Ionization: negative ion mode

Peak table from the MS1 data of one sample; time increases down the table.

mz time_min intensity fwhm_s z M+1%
174.829 13.46 1.7e1 11 - -
197.851 13.47 9.9e0 4 - -
144.921 13.47 8.1e0 9 - -
542.755 13.47 6.6e0 4 - -
135.895 13.47 6.1e0 3 - -
160.840 13.48 1.4e1 14 - -
341.718 13.48 4.1e0 4 - -
234.813 13.50 7.1e0 4 - -
155.863 13.50 4.1e0 4 - -
120.902 13.50 4.1e0 6 - -
325.184 13.50 2.0e1 6 - -
162.980 13.51 7.1e0 8 - -
199.798 13.51 6.1e0 4 - -
136.889 13.52 1.5e1 3 - -
207.843 13.52 6.9e0 5 - -
344.858 13.52 4.1e0 6 - -
134.890 13.54 3.7e1 12 - -
195.811 13.54 1.4e1 7 - -
125.870 13.55 9.1e0 6 - -
180.865 13.56 7.1e0 5 - -
405.267 13.56 3.5e1 6 1 29
118.926 13.56 1.2e1 6 - -
174.824 13.57 1.6e1 4 - -
110.940 13.57 3.0e0 4 - -
158.936 13.58 5.1e0 6 - -
486.290 13.59 2.0e1 10 - -
102.944 13.59 1.5e1 8 - -
709.462 13.59 9.1e0 6 - -
176.865 13.59 7.4e0 2 - -
405.258 13.60 3.8e1 5 - -
137.011 13.60 2.7e1 5 - -
125.929 13.60 1.7e1 13 - -
112.986 13.60 1.1e1 4 - -
112.980 13.61 1.3e1 9 - -
216.853 13.61 1.1e1 6 - -
117.924 13.63 3.1e1 6 - -
153.866 13.64 4.9e0 4 - -
160.847 13.65 1.2e1 3 - -
311.166 13.66 1.7e1 7 - -
176.843 13.66 1.2e1 6 - -
127.867 13.66 1.0e1 3 - -
272.796 13.66 7.1e0 4 - -
146.935 13.66 6.1e0 4 - -
113.926 13.67 1.0e1 10 - -
159.871 13.67 1.1e1 4 - -
321.211 13.67 7.9e0 5 - -
163.860 13.67 7.1e0 5 - -
118.902 13.68 8.1e0 6 - -
155.868 13.69 5.1e0 4 - -
112.984 13.70 1.0e1 6 - -
125.925 13.72 2.1e1 5 - -
114.935 13.72 1.1e1 4 - -
293.180 13.72 1.3e1 6 - -
174.828 13.74 1.4e1 6 - -
164.842 13.74 7.5e0 4 - -
161.867 13.75 1.2e1 4 - -
199.849 13.76 2.2e1 7 - -
144.922 13.76 1.4e1 7 - -
160.842 13.76 1.2e1 4 - -
112.980 13.76 1.0e1 4 - -
159.869 13.76 7.1e0 4 - -
180.864 13.77 1.1e1 7 - -
102.941 13.78 1.6e1 5 - -
341.708 13.78 4.1e0 4 - -
117.925 13.79 3.0e1 5 - -
136.890 13.82 2.6e1 3 - -
199.844 13.82 2.1e1 5 - -
421.235 13.82 1.5e1 4 - -
174.864 13.82 1.0e1 3 - -
308.751 13.82 7.1e0 4 - -
397.219 13.82 6.1e0 4 - -
353.202 13.83 1.5e1 7 - -
542.714 13.83 6.1e0 6 - -
201.850 13.83 6.1e0 4 - -
137.008 13.83 1.8e1 4 - -
465.325 13.83 8.1e0 4 - -
125.926 13.84 2.0e1 3 - -
208.825 13.84 1.7e1 4 - -
113.927 13.84 9.1e0 5 - -
126.934 13.85 3.0e0 3 - -
216.853 13.86 1.9e1 3 - -
114.935 13.86 1.6e1 8 - -
162.843 13.86 1.4e1 8 - -
101.933 13.86 1.1e1 5 - -
178.864 13.86 9.8e0 5 - -
206.973 13.88 8.1e0 5 - -
406.277 13.88 8.1e0 6 - -
405.264 13.89 3.5e1 16 - -
172.831 13.89 3.5e1 21 - -
117.927 13.89 3.1e1 16 - -
125.931 13.89 1.7e1 2 - -
293.170 13.89 1.4e1 7 - -
265.141 13.89 6.1e0 4 - -
144.919 13.90 1.5e1 8 - -
429.800 13.92 5.1e0 8 - -
170.832 13.93 4.2e1 2 - -
199.799 13.94 5.1e0 5 - -
125.926 13.94 2.1e1 8 - -
127.880 13.95 6.1e0 3 - -
126.927 13.95 4.1e0 5 - -
112.983 13.96 1.0e1 4 - -
707.505 13.96 6.1e0 6 - -
125.870 13.97 8.5e0 5 - -
207.838 13.99 4.1e0 5 - -
134.893 14.00 4.7e1 24 - -
197.810 14.00 1.8e1 5 - -
128.925 14.00 5.1e0 5 - -
343.723 14.00 3.0e0 4 - -
208.823 14.02 1.2e1 5 - -
743.460 14.02 4.1e0 4 - -
168.835 14.05 2.4e1 8 - -
183.003 14.05 5.1e0 4 - -
154.945 14.05 3.0e0 4 - -
429.278 14.06 6.1e0 5 - -
135.890 14.06 6.1e0 8 - -
126.930 14.06 3.0e0 4 - -
117.925 14.08 3.9e1 13 - -
102.948 14.09 1.4e1 7 - -
114.932 14.10 1.6e1 7 - -
170.834 14.11 4.4e1 25 - -
144.925 14.11 1.1e1 5 - -
112.984 14.12 1.3e1 10 - -
137.008 14.13 2.7e1 16 - -
274.795 14.13 1.2e1 4 - -
161.866 14.13 1.0e1 3 - -
163.862 14.13 9.1e0 7 - -
732.625 14.13 3.0e0 4 - -
713.187 14.14 1.1e1 4 - -
208.817 14.14 9.1e0 6 - -
206.974 14.15 7.1e0 4 - -
200.854 14.16 2.4e1 13 - -
168.839 14.16 2.3e1 6 - -
170.831 14.16 4.5e1 5 - -
114.938 14.17 2.0e1 6 - -
102.937 14.17 1.7e1 9 - -
709.492 14.17 1.2e1 5 - -
197.808 14.18 1.4e1 4 - -
118.926 14.19 1.2e1 4 - -
153.871 14.19 6.1e0 4 - -
117.924 14.22 4.1e1 6 - -
144.921 14.22 1.8e1 5 - -
241.803 14.22 7.1e0 5 - -
128.928 14.22 4.4e0 2 - -
184.866 14.22 8.2e0 9 - -
173.870 14.22 4.7e0 3 - -
136.893 14.23 2.6e1 12 - -
199.854 14.24 3.2e1 7 - -
174.826 14.24 1.6e1 6 - -
270.860 14.25 5.3e0 3 - -
174.830 14.26 2.1e1 6 - -
125.877 14.26 4.1e0 8 - -
218.826 14.27 8.1e0 5 - -
137.010 14.28 2.3e1 9 - -
431.195 14.28 4.1e0 4 - -
114.935 14.29 2.0e1 13 - -
164.835 14.29 6.1e0 12 - -
125.928 14.30 2.1e1 6 - -
208.821 14.30 1.0e1 4 - -
485.276 14.31 2.9e1 10 - -
312.763 14.31 7.1e0 7 - -
195.857 14.31 6.7e0 5 - -
411.247 14.32 7.1e0 3 - -
126.929 14.32 4.9e0 8 - -
168.835 14.32 2.7e1 5 - -
102.931 14.33 9.1e0 3 - -
714.162 14.34 6.1e0 5 - -
172.831 14.38 3.6e1 6 - -
421.219 14.38 2.3e1 4 - -
326.186 14.38 1.1e1 6 - -
118.903 14.38 9.8e0 4 - -
135.899 14.38 7.8e0 7 - -
102.936 14.38 1.7e1 5 - -
180.865 14.38 1.2e1 5 - -
183.853 14.38 7.1e0 5 - -
168.838 14.39 2.6e1 13 - -
293.175 14.39 2.0e1 5 - -
200.853 14.39 1.9e1 7 - -
353.205 14.39 1.4e1 4 - -
299.257 14.39 7.1e0 5 - -
170.834 14.40 4.4e1 33 - -
709.480 14.40 1.7e1 3 - -
465.306 14.42 9.1e0 5 - -
127.868 14.42 7.6e0 8 - -
135.892 14.42 7.5e0 6 - -
195.814 14.42 7.1e0 5 - -
405.264 14.43 4.1e1 22 - -
162.840 14.43 9.1e0 4 - -
208.824 14.43 1.3e1 3 - -
197.846 14.44 1.2e1 4 - -
397.219 14.44 1.0e1 4 - -
125.925 14.45 2.6e1 3 - -
137.006 14.46 2.0e1 3 - -
197.854 14.46 9.9e0 5 - -
485.279 14.47 2.9e1 7 - -
199.852 14.49 2.9e1 5 - -
325.180 14.49 4.5e1 6 - -
136.892 14.49 2.7e1 8 - -
263.168 14.49 1.1e1 5 - -
172.833 14.50 3.3e1 2 - -
326.172 14.50 1.1e1 4 - -
137.010 14.51 2.0e1 6 - -
486.285 14.53 1.1e1 8 - -
326.181 14.54 1.2e1 7 - -
218.826 14.54 9.1e0 4 - -
199.845 14.55 3.2e1 7 - -
113.926 14.55 2.0e1 6 - -
293.175 14.55 1.3e1 4 - -
159.868 14.55 8.9e0 6 - -
485.271 14.56 2.7e1 4 - -
114.934 14.57 2.2e1 16 - -
183.860 14.57 6.1e0 6 - -
168.837 14.59 2.3e1 7 - -
683.458 14.59 2.0e1 4 - -
274.779 14.59 8.7e0 5 - -
655.414 14.60 3.6e1 4 - -
738.578 14.60 6.1e0 4 - -
172.830 14.60 3.1e1 9 - -
208.828 14.60 1.9e1 4 - -
137.004 14.60 1.7e1 8 - -
197.856 14.62 1.6e1 4 - -
200.856 14.63 2.5e1 13 - -
326.176 14.64 1.1e1 6 - -
144.924 14.65 2.8e1 8 - -
421.219 14.65 2.3e1 11 - -
167.860 14.65 4.1e0 5 - -
713.157 14.65 1.1e1 3 - -
325.186 14.67 5.1e1 4 - -
125.926 14.67 2.5e1 6 - -
112.981 14.67 1.4e1 8 - -
485.280 14.68 3.0e1 8 - -
167.860 14.68 4.1e0 5 - -
485.292 14.69 2.4e1 6 - -
293.175 14.69 1.9e1 4 - -
123.901 14.69 1.2e1 8 - -
381.236 14.69 5.1e0 5 - -
161.863 14.70 1.0e1 4 - -
681.286 14.71 2.3e1 4 - -
709.492 14.71 1.9e1 10 - -
112.984 14.71 1.7e1 17 - -
113.927 14.71 1.7e1 5 - -
571.335 14.71 9.1e0 4 - -
486.283 14.72 1.2e1 6 - -
481.321 14.72 5.1e0 5 - -
406.267 14.75 1.3e1 3 - -
158.938 14.75 4.1e0 6 - -
174.863 14.76 1.5e1 5 - -
637.127 14.77 8.1e0 7 - -
135.894 14.78 1.0e1 7 - -
120.899 14.78 1.0e1 4 - -
421.223 14.79 1.9e1 6 - -
241.792 14.80 5.3e0 4 - -
485.273 14.81 3.1e1 8 - -
172.833 14.81 2.7e1 13 - -
145.923 14.81 8.1e0 5 - -
272.782 14.82 1.1e1 7 - -
1008.407 14.83 4.1e0 4 - -
216.850 14.85 1.7e1 7 - -
168.830 14.85 1.5e1 4 - -
128.928 14.85 6.1e0 3 - -
406.268 14.86 1.5e1 5 - -
136.890 14.87 4.4e1 12 - -
101.928 14.87 1.4e1 7 - -
137.006 14.88 1.5e1 3 - -
161.862 14.89 8.9e0 3 - -
160.839 14.89 8.1e0 4 - -
174.861 14.90 2.2e1 5 - -
397.223 14.90 1.0e1 4 - -
293.175 14.91 3.0e1 4 - -
234.816 14.91 1.5e1 4 - -
683.464 14.93 2.4e1 5 - -
713.167 14.95 1.9e1 5 - -
208.825 14.97 2.4e1 6 - -
195.803 14.97 1.2e1 4 - -
144.922 14.98 3.1e1 16 - -
101.930 14.98 2.3e1 14 - -
657.444 14.98 7.1e0 6 - -
102.934 14.99 1.9e1 6 - -
168.836 15.00 1.7e1 3 - -
197.808 15.01 1.7e1 7 - -
172.865 15.01 1.3e1 6 - -
306.744 15.01 1.2e1 5 - -
200.856 15.03 4.5e1 7 - -
197.855 15.03 1.4e1 5 - -
274.788 15.04 2.5e1 8 - -
118.925 15.04 2.4e1 6 - -
102.938 15.05 1.6e1 7 - -
197.804 15.05 1.3e1 5 - -
712.492 15.05 1.1e1 4 - -
485.267 15.06 2.4e1 6 - -
263.172 15.06 1.7e1 6 - -
293.175 15.07 4.3e1 3 - -
172.833 15.07 1.5e1 4 - -
144.925 15.08 4.8e1 4 - -
217.860 15.09 1.4e1 3 - -
101.933 15.09 2.4e1 4 - -
118.923 15.10 2.4e1 4 - -
299.771 15.10 1.6e1 4 - -
197.858 15.10 1.5e1 6 - -
118.899 15.10 1.2e1 9 - -
182.864 15.10 6.1e0 4 - -
709.497 15.11 2.4e1 4 - -
406.273 15.11 2.3e1 4 - -
341.711 15.11 1.5e1 6 - -
184.868 15.11 9.4e0 5 - -
201.845 15.12 1.9e1 5 - -
174.861 15.13 3.0e1 9 - -
135.897 15.13 1.5e1 11 - -
197.799 15.13 1.2e1 4 - -
293.171 15.15 3.7e1 6 - -
308.749 15.15 2.5e1 4 - -
183.858 15.15 1.7e1 6 - -
168.835 15.15 1.3e1 8 - -
376.709 15.15 1.4e1 4 - -
896.411 15.15 6.1e0 3 - -
421.220 15.16 1.7e1 3 - -
374.714 15.16 1.2e1 4 - -
195.806 15.16 8.1e0 4 - -
216.852 15.19 5.1e1 5 - -
387.704 15.19 8.1e0 3 - -
406.272 15.20 2.7e1 4 - -
162.842 15.20 1.0e1 5 - -
118.924 15.20 2.1e1 3 - -
123.903 15.20 1.5e1 9 - -
406.264 15.21 2.9e1 5 - -
308.745 15.21 2.3e1 4 - -
210.818 15.21 1.7e1 6 - -
137.007 15.21 1.0e1 9 - -
120.899 15.21 9.0e0 6 - -
396.253 15.23 1.9e1 3 - -
216.855 15.25 4.7e1 8 - -
214.856 15.25 1.1e1 3 - -
926.208 15.26 1.7e1 3 - -
208.824 15.26 2.6e1 5 - -
713.191 15.26 1.8e1 3 - -
125.897 15.26 1.2e1 6 - -
213.861 15.26 9.7e0 5 - -
695.508 15.26 7.1e0 5 - -
293.173 15.27 3.8e1 4 - -
135.892 15.27 1.6e1 7 - -
283.780 15.27 1.3e1 6 - -
109.939 15.27 9.1e0 4 - -
136.891 15.28 4.6e1 17 - -
234.819 15.28 2.0e1 10 - -
197.856 15.29 1.9e1 5 - -
293.178 15.30 3.9e1 4 - -
208.826 15.30 1.8e1 3 - -
150.892 15.30 8.1e0 3 - -
174.863 15.31 2.8e1 11 - -
190.854 15.31 1.2e1 5 - -
120.901 15.31 1.1e1 5 - -
383.706 15.31 1.0e1 4 - -
309.750 15.31 7.1e0 3 - -
290.779 15.31 1.7e1 8 - -
926.231 15.31 1.2e1 5 - -
144.921 15.32 4.7e1 28 - -
125.929 15.32 4.1e1 21 - -
127.928 15.32 1.2e1 8 - -
176.859 15.33 1.4e1 3 - -
169.870 15.33 1.1e1 7 - -
241.800 15.33 1.1e1 4 - -
308.748 15.34 2.4e1 12 - -
310.742 15.34 2.1e1 11 - -
637.127 15.34 1.2e1 4 - -
293.173 15.35 3.9e1 6 - -
713.155 15.35 2.7e1 6 - -
234.814 15.35 1.7e1 6 - -
339.190 15.35 1.2e1 7 - -
485.275 15.36 2.8e1 7 - -
710.481 15.37 1.6e1 5 - -
210.820 15.37 1.5e1 4 - -
766.493 15.37 7.1e0 4 - -
457.313 15.38 3.3e1 4 - -
216.852 15.39 4.7e1 11 - -
406.264 15.39 3.5e1 10 - -
395.249 15.39 1.2e1 5 - -
325.186 15.40 4.6e1 7 - -
208.821 15.40 1.9e1 6 - -
101.934 15.41 3.7e1 3 - -
217.848 15.41 1.4e1 4 - -
739.484 15.42 7.1e0 3 - -
123.906 15.42 1.0e1 5 - -
925.227 15.43 2.2e1 8 - -
197.811 15.43 1.4e1 3 - -
390.701 15.43 1.2e1 4 - -
1001.235 15.45 1.1e1 5 - -
745.511 15.45 9.1e0 4 - -
293.175 15.46 3.8e1 7 - -
101.930 15.46 3.3e1 11 - -
208.822 15.46 2.8e1 4 - -
395.256 15.46 1.8e1 4 - -
383.710 15.46 1.5e1 7 - -
585.353 15.47 1.9e1 7 - -
189.860 15.47 1.3e1 3 - -
114.936 15.48 3.4e1 5 - -
485.277 15.48 3.4e1 4 - -
172.869 15.48 1.3e1 3 - -
667.520 15.49 1.2e1 5 - -
114.934 15.50 3.6e1 25 - -
141.923 15.50 1.4e1 6 - -
406.673 15.51 1.3e1 5 - -
